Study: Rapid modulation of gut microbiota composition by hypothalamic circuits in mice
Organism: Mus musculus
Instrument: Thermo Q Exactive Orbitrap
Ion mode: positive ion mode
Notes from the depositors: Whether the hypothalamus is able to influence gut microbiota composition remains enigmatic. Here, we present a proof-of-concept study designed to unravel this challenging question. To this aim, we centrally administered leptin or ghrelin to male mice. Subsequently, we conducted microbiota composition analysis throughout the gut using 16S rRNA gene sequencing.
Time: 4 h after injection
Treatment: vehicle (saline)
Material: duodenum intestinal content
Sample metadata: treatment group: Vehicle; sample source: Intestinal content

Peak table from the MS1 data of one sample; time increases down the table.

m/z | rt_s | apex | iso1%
68.0496 | 871 | 5.3e4 | -
75.0634 | 871 | 4.8e4 | -
127.0614 | 871 | 4.6e4 | -
95.0240 | 871 | 4.5e4 | -
787.6024 | 871 | 3.9e4 | -
184.0802 | 874 | 1.0e6 | -
203.1391 | 874 | 2.8e5 | -
229.1547 | 874 | 1.5e5 | -
142.0612 | 874 | 1.2e5 | -
171.0763 | 874 | 9.8e4 | -
222.1489 | 874 | 8.9e4 | -
210.1123 | 874 | 8.3e4 | -
193.1316 | 874 | 6.9e4 | -
131.1203 | 874 | 6.4e4 | -
292.2266 | 874 | 5.5e4 | -
81.0644 | 874 | 5.3e4 | -
138.0429 | 874 | 4.2e4 | -
185.0707 | 877 | 1.0e6 | -
389.1208 | 877 | 9.9e5 | 11
222.0290 | 877 | 9.6e5 | -
124.9998 | 877 | 8.5e5 | -
166.0263 | 877 | 3.2e5 | -
572.1875 | 877 | 2.3e5 | -
469.6632 | 877 | 1.5e5 | -
91.7833 | 877 | 1.5e5 | -
641.7377 | 877 | 1.4e5 | -
394.0986 | 877 | 1.4e5 | -
550.7072 | 877 | 1.2e5 | -
140.0107 | 877 | 1.1e5 | -
400.2953 | 877 | 1.1e5 | -
441.1758 | 877 | 1.1e5 | -
652.7291 | 877 | 9.1e4 | -
770.8465 | 877 | 8.1e4 | -
405.0936 | 877 | 7.3e4 | -
92.0020 | 877 | 6.7e4 | -
152.1070 | 877 | 6.2e4 | -
325.0242 | 877 | 5.1e4 | -
297.1319 | 880 | 1.2e6 | 11
62.0603 | 880 | 1.1e6 | -
72.0808 | 880 | 6.7e5 | -
60.0811 | 880 | 3.6e5 | -
278.1603 | 880 | 2.3e5 | -
561.1970 | 880 | 2.1e5 | -
117.0658 | 880 | 2.1e5 | -
302.5655 | 880 | 1.5e5 | -
458.2967 | 880 | 1.2e5 | -
115.0725 | 880 | 1.1e5 | -
485.6320 | 880 | 9.9e4 | -
217.1544 | 880 | 9.7e4 | -
786.5991 | 880 | 8.9e4 | -
114.0777 | 880 | 8.6e4 | -
480.6546 | 880 | 7.8e4 | -
139.0947 | 880 | 7.6e4 | -
427.1057 | 880 | 7.2e4 | -
93.0651 | 880 | 7.1e4 | -
126.0914 | 880 | 6.1e4 | -
183.0845 | 880 | 5.8e4 | -
252.1443 | 880 | 5.7e4 | -
112.0759 | 880 | 5.4e4 | -
172.1080 | 880 | 5.3e4 | -
214.1552 | 880 | 5.0e4 | -
166.0725 | 880 | 4.9e4 | -
167.0927 | 880 | 3.8e4 | -
172.1332 | 880 | 3.8e4 | -
154.0611 | 880 | 3.5e4 | -
184.0083 | 883 | 3.3e5 | -
89.0709 | 883 | 1.8e5 | -
146.1652 | 883 | 5.4e4 | -
378.3109 | 883 | 4.1e4 | -
105.0425 | 887 | 1.2e6 | -
79.9897 | 887 | 7.6e5 | -
428.2863 | 887 | 5.3e5 | 19
214.6469 | 887 | 2.2e5 | -
389.2498 | 887 | 1.5e5 | -
181.0718 | 887 | 9.8e4 | -
121.0761 | 887 | 8.0e4 | -
383.2034 | 887 | 6.7e4 | -
297.5881 | 887 | 6.6e4 | -
154.0862 | 887 | 5.8e4 | -
185.0919 | 887 | 5.0e4 | -
352.1976 | 887 | 4.7e4 | -
123.0917 | 887 | 4.4e4 | -
83.0684 | 887 | 3.7e4 | -
269.1605 | 890 | 9.8e5 | -
198.1236 | 890 | 8.0e5 | -
423.2339 | 890 | 7.3e4 | -
228.1341 | 890 | 5.5e4 | -
115.0652 | 890 | 4.0e4 | -
322.1870 | 893 | 1.3e6 | 15
110.0596 | 893 | 8.1e4 | -
374.2393 | 896 | 4.7e5 | -
331.2335 | 896 | 4.4e5 | -
356.1924 | 896 | 2.6e5 | -
300.6821 | 896 | 2.2e5 | -
432.2808 | 896 | 9.3e4 | -
460.2329 | 896 | 5.1e4 | -
100.0757 | 899 | 1.7e6 | -
123.0552 | 899 | 1.1e6 | -
141.1134 | 899 | 7.8e5 | -
114.0626 | 899 | 7.7e5 | -
114.0623 | 899 | 7.1e5 | -
395.2285 | 899 | 5.5e5 | -
634.3227 | 899 | 3.7e5 | 33
365.2180 | 899 | 3.1e5 | -
359.2397 | 899 | 2.5e5 | -
457.2400 | 899 | 2.4e5 | -
114.0911 | 899 | 1.3e5 | -
225.1230 | 899 | 1.1e5 | -
487.0880 | 899 | 7.5e4 | -
402.2703 | 899 | 5.9e4 | -
86.0236 | 899 | 4.1e4 | -
83.0580 | 903 | 4.6e5 | -
160.0968 | 903 | 4.0e5 | -
304.0224 | 903 | 2.8e5 | -
482.2720 | 903 | 1.6e5 | -
317.6647 | 903 | 1.3e5 | -
271.0744 | 903 | 5.1e4 | -
104.0706 | 906 | 1.7e6 | -
144.9821 | 906 | 9.8e5 | 5
72.0809 | 906 | 6.2e5 | -
262.0504 | 906 | 5.8e5 | -
157.0607 | 906 | 3.5e5 | -
169.0607 | 906 | 2.5e5 | -
133.0277 | 906 | 2.3e5 | -
137.9832 | 906 | 1.6e5 | -
127.0325 | 906 | 1.4e5 | -
322.2121 | 906 | 1.2e5 | -
389.2348 | 906 | 1.2e5 | -
345.2240 | 906 | 9.6e4 | -
165.1022 | 906 | 6.2e4 | -
194.0482 | 906 | 5.9e4 | -
168.1131 | 906 | 4.6e4 | -
308.0907 | 906 | 4.0e4 | -
95.0563 | 906 | 3.9e4 | -
156.0655 | 906 | 3.5e4 | -
294.1809 | 909 | 7.5e5 | -
227.1137 | 909 | 4.3e5 | -
197.1033 | 909 | 3.3e5 | -
142.9385 | 909 | 1.6e5 | -
186.1362 | 909 | 1.6e5 | -
183.9651 | 909 | 1.0e5 | -
230.1861 | 909 | 6.3e4 | -
557.3042 | 909 | 4.3e4 | -
109.0717 | 909 | 3.6e4 | -
158.9125 | 909 | 3.5e4 | -
74.0601 | 912 | 1.0e6 | -
361.2442 | 912 | 2.5e5 | -
345.2494 | 912 | 1.9e5 | -
175.1074 | 912 | 1.5e5 | -
600.3711 | 912 | 1.4e5 | -
153.0657 | 912 | 1.2e5 | -
124.0428 | 912 | 7.6e4 | -
380.3266 | 912 | 7.5e4 | -
173.1285 | 912 | 6.6e4 | -
212.1392 | 912 | 4.5e4 | -
122.0684 | 912 | 3.8e4 | -
147.1153 | 912 | 3.7e4 | -
227.1249 | 915 | 1.2e6 | -
361.1978 | 915 | 5.3e5 | -
114.0992 | 915 | 2.3e5 | -
215.1390 | 915 | 1.4e5 | -
357.2492 | 915 | 1.3e5 | -
152.0584 | 915 | 1.1e5 | -
533.3279 | 915 | 8.0e4 | -
166.0805 | 915 | 7.8e4 | -
222.1344 | 915 | 4.8e4 | -
271.1397 | 915 | 4.7e4 | -
210.1235 | 915 | 4.5e4 | -
171.1127 | 915 | 4.5e4 | -
138.0429 | 915 | 3.8e4 | -
326.1819 | 919 | 3.3e5 | -
100.0757 | 922 | 1.8e6 | -
319.1397 | 922 | 1.7e6 | 13
240.1704 | 922 | 1.4e6 | 11
188.1393 | 922 | 2.6e5 | -
114.0342 | 922 | 2.3e5 | -
83.0405 | 922 | 1.6e5 | -
375.2357 | 922 | 1.3e5 | -
90.9767 | 922 | 8.2e4 | -
291.0325 | 922 | 4.8e4 | -
472.2883 | 922 | 4.4e4 | -
355.3396 | 922 | 4.2e4 | -
164.9204 | 922 | 3.9e4 | -
189.1345 | 925 | 1.7e5 | -
332.2369 | 925 | 6.7e4 | -
200.1029 | 925 | 6.7e4 | -
114.0810 | 925 | 4.9e4 | -
267.1715 | 925 | 3.8e4 | -
416.2614 | 928 | 2.0e5 | -
359.2397 | 928 | 2.0e5 | -
121.0841 | 928 | 8.8e4 | -
132.1070 | 928 | 7.4e4 | -
138.0583 | 928 | 5.5e4 | -
228.6625 | 928 | 5.3e4 | -
182.0924 | 928 | 4.3e4 | -
118.0818 | 928 | 3.9e4 | -
347.2286 | 931 | 4.5e5 | -
361.2441 | 931 | 2.8e5 | 20
389.2497 | 931 | 1.9e5 | -
356.1923 | 931 | 1.5e5 | -
159.1128 | 931 | 1.1e5 | -
339.2002 | 931 | 1.0e5 | -
146.6046 | 931 | 9.1e4 | -
413.2145 | 931 | 7.4e4 | -
279.6859 | 931 | 5.3e4 | -
190.0975 | 934 | 3.3e5 | -
478.7430 | 934 | 1.9e5 | 49
401.1597 | 934 | 1.5e5 | -
723.8556 | 934 | 5.1e4 | -
123.9408 | 934 | 4.9e4 | -
458.2720 | 934 | 4.6e4 | -
442.2767 | 938 | 1.0e5 | -
333.1918 | 938 | 9.6e4 | -
383.2034 | 941 | 3.9e5 | -
192.0617 | 941 | 1.0e5 | -
375.2057 | 941 | 8.0e4 | -
123.0996 | 941 | 7.4e4 | -
93.0651 | 941 | 5.1e4 | -
212.1029 | 941 | 4.5e4 | -
388.3051 | 941 | 4.1e4 | -
63.0636 | 941 | 3.7e4 | -
135.0916 | 941 | 3.5e4 | -
104.0706 | 944 | 1.8e6 | -
72.0809 | 944 | 6.4e5 | 6
376.2954 | 944 | 3.0e5 | -
107.9669 | 944 | 2.1e5 | -
584.3402 | 944 | 1.5e5 | -
152.0360 | 944 | 7.4e4 | -
515.3182 | 944 | 5.8e4 | -
166.0724 | 944 | 4.4e4 | -
186.0873 | 944 | 4.4e4 | -
213.9828 | 944 | 3.5e4 | -
74.0601 | 947 | 1.7e6 | 3
255.1449 | 947 | 1.6e6 | -
374.2394 | 947 | 2.0e5 | -
345.2238 | 947 | 1.9e5 | -
464.2535 | 947 | 1.8e5 | -
131.1179 | 947 | 1.4e5 | -
783.4355 | 947 | 1.0e5 | -
106.0685 | 947 | 8.7e4 | -
132.0976 | 947 | 7.9e4 | -
388.2549 | 950 | 3.8e5 | -
342.1768 | 950 | 2.1e5 | -
264.1446 | 950 | 8.4e4 | -
151.0352 | 954 | 6.9e5 | -
492.2419 | 954 | 3.6e5 | 61
347.2285 | 954 | 3.1e5 | -
165.0509 | 954 | 1.8e5 | -
414.2705 | 954 | 1.1e5 | -
371.2396 | 954 | 8.3e4 | -
192.0747 | 954 | 7.5e4 | -
209.9460 | 954 | 6.8e4 | -
445.2763 | 954 | 6.4e4 | -
142.9480 | 954 | 4.3e4 | -
271.1523 | 957 | 1.4e6 | 25
541.2978 | 957 | 5.8e5 | 31
418.2655 | 957 | 4.3e5 | -
532.2877 | 957 | 1.1e5 | -
435.2345 | 957 | 9.1e4 | -
153.0328 | 957 | 8.5e4 | -
174.1237 | 957 | 7.9e4 | -
154.0722 | 957 | 6.7e4 | -
619.3188 | 957 | 6.3e4 | -
138.0550 | 957 | 4.7e4 | -
139.9879 | 957 | 4.2e4 | -
282.1785 | 960 | 1.4e5 | -
443.2243 | 960 | 1.2e5 | -
546.3243 | 960 | 9.8e4 | -
312.1663 | 960 | 5.7e4 | -
150.0914 | 960 | 4.6e4 | -
377.1958 | 960 | 4.5e4 | -
94.0450 | 960 | 4.4e4 | -
142.0975 | 960 | 4.3e4 | -
72.0808 | 963 | 5.8e5 | -
404.2500 | 963 | 1.8e5 | -
343.2085 | 963 | 1.5e5 | -
114.0910 | 963 | 1.4e5 | -
132.0967 | 963 | 9.4e4 | -
182.0925 | 963 | 4.0e4 | -
104.0706 | 966 | 1.2e6 | -
311.1458 | 966 | 6.9e5 | -
156.0698 | 966 | 6.5e5 | -
67.0418 | 966 | 4.5e5 | -
156.0821 | 966 | 4.4e5 | -
156.1290 | 966 | 2.5e5 | -
205.1187 | 966 | 2.4e5 | -
375.2344 | 966 | 2.2e5 | -
83.0807 | 966 | 2.0e5 | -
324.1661 | 966 | 1.8e5 | -
82.0521 | 966 | 1.8e5 | -
331.2084 | 966 | 1.7e5 | -
165.0807 | 966 | 1.0e5 | -
224.0515 | 966 | 8.5e4 | -
156.5925 | 966 | 7.3e4 | -
138.1157 | 966 | 5.5e4 | -
81.0644 | 966 | 5.2e4 | -
294.2270 | 966 | 4.8e4 | -
109.0761 | 966 | 4.7e4 | -
330.2787 | 966 | 4.0e4 | -
104.1069 | 970 | 1.7e6 | -
118.0791 | 970 | 1.6e6 | -
79.9897 | 970 | 8.9e5 | -
164.0846 | 970 | 8.3e5 | -
114.0629 | 970 | 7.5e5 | -
187.0698 | 970 | 4.6e5 | -
269.1353 | 970 | 3.1e5 | -
333.1275 | 970 | 2.9e5 | -
164.0909 | 970 | 2.6e5 | -
93.0448 | 970 | 2.1e5 | -
320.1568 | 970 | 2.1e5 | -
455.2608 | 970 | 1.5e5 | -
339.1424 | 970 | 1.1e5 | -
342.1388 | 970 | 1.1e5 | -
256.0012 | 970 | 1.1e5 | -
74.0713 | 970 | 1.0e5 | -
194.0326 | 970 | 9.8e4 | -
365.0648 | 970 | 9.7e4 | -
138.0662 | 970 | 7.6e4 | -
134.0712 | 970 | 4.8e4 | -
216.0144 | 970 | 4.5e4 | -
244.2015 | 970 | 3.8e4 | -
636.5538 | 970 | 3.8e4 | -
123.0552 | 973 | 9.9e5 | -
306.1591 | 973 | 4.0e5 | -
200.0406 | 973 | 2.8e5 | -
317.2180 | 973 | 2.4e5 | -
312.1774 | 973 | 2.4e5 | -
409.2440 | 973 | 1.3e5 | -
209.0517 | 973 | 9.2e4 | -
138.0429 | 973 | 4.4e4 | -
350.1819 | 973 | 4.2e4 | -
180.0877 | 973 | 3.9e4 | -
361.1242 | 973 | 3.7e4 | -
74.0965 | 976 | 1.6e6 | -
439.2295 | 976 | 3.0e5 | -
208.1807 | 976 | 1.5e5 | -
349.1901 | 976 | 1.4e5 | -
274.2123 | 976 | 1.2e5 | -
110.0599 | 976 | 7.9e4 | -
471.2918 | 976 | 6.2e4 | -
160.1080 | 976 | 5.2e4 | -
83.0685 | 976 | 4.6e4 | -
137.0511 | 976 | 4.6e4 | -
154.0861 | 976 | 4.0e4 | -
759.5708 | 976 | 3.9e4 | -
154.9901 | 976 | 3.6e4 | -
441.3395 | 976 | 3.5e4 | -
124.0869 | 979 | 2.8e5 | -
107.9669 | 979 | 1.8e5 | -
343.2334 | 979 | 6.2e4 | -
181.0971 | 979 | 4.0e4 | -
138.0582 | 979 | 3.9e4 | -
253.1292 | 982 | 5.7e5 | -
161.1283 | 982 | 5.1e5 | -
114.1000 | 982 | 1.0e5 | -
347.2285 | 986 | 3.2e5 | -
278.1530 | 986 | 1.3e5 | -
883.4732 | 986 | 1.0e5 | -
361.2188 | 986 | 8.4e4 | -
204.1341 | 986 | 3.5e4 | -
349.2301 | 989 | 9.2e5 | -
176.1164 | 989 | 7.9e5 | -
489.1144 | 989 | 6.9e5 | 15
303.2023 | 989 | 2.3e5 | -
158.0924 | 989 | 2.1e5 | -
184.1443 | 989 | 1.8e5 | -
419.7423 | 989 | 6.7e4 | -
192.0765 | 989 | 5.0e4 | -
182.0924 | 989 | 4.7e4 | -
174.1276 | 989 | 4.0e4 | -
74.0601 | 992 | 9.9e5 | -
197.1008 | 992 | 8.4e5 | -
130.0974 | 992 | 3.5e5 | -
175.1270 | 992 | 3.2e5 | -
371.2120 | 992 | 1.4e5 | -
275.0433 | 992 | 8.5e4 | -
219.0828 | 992 | 7.9e4 | -
414.2454 | 992 | 7.0e4 | -
212.1392 | 992 | 6.5e4 | -
185.1160 | 992 | 5.8e4 | -
157.1084 | 992 | 5.1e4 | -
375.2345 | 995 | 5.3e5 | -
361.1977 | 995 | 1.9e5 | -
443.2244 | 995 | 1.4e5 | -
120.0947 | 995 | 9.6e4 | -
191.1155 | 995 | 9.4e4 | -
381.2237 | 995 | 7.6e4 | -
191.1389 | 995 | 7.3e4 | -
282.0780 | 995 | 6.4e4 | -
213.0747 | 995 | 5.7e4 | -
170.0923 | 998 | 1.2e6 | 7
274.1870 | 998 | 1.0e6 | 12
181.1334 | 998 | 1.6e5 | -
241.1292 | 998 | 1.3e5 | -
210.1123 | 998 | 7.6e4 | -
475.2876 | 998 | 5.6e4 | -
213.1232 | 998 | 4.5e4 | -
183.0843 | 998 | 4.3e4 | -
257.1241 | 1002 | 1.8e6 | -
246.1809 | 1002 | 5.5e5 | -
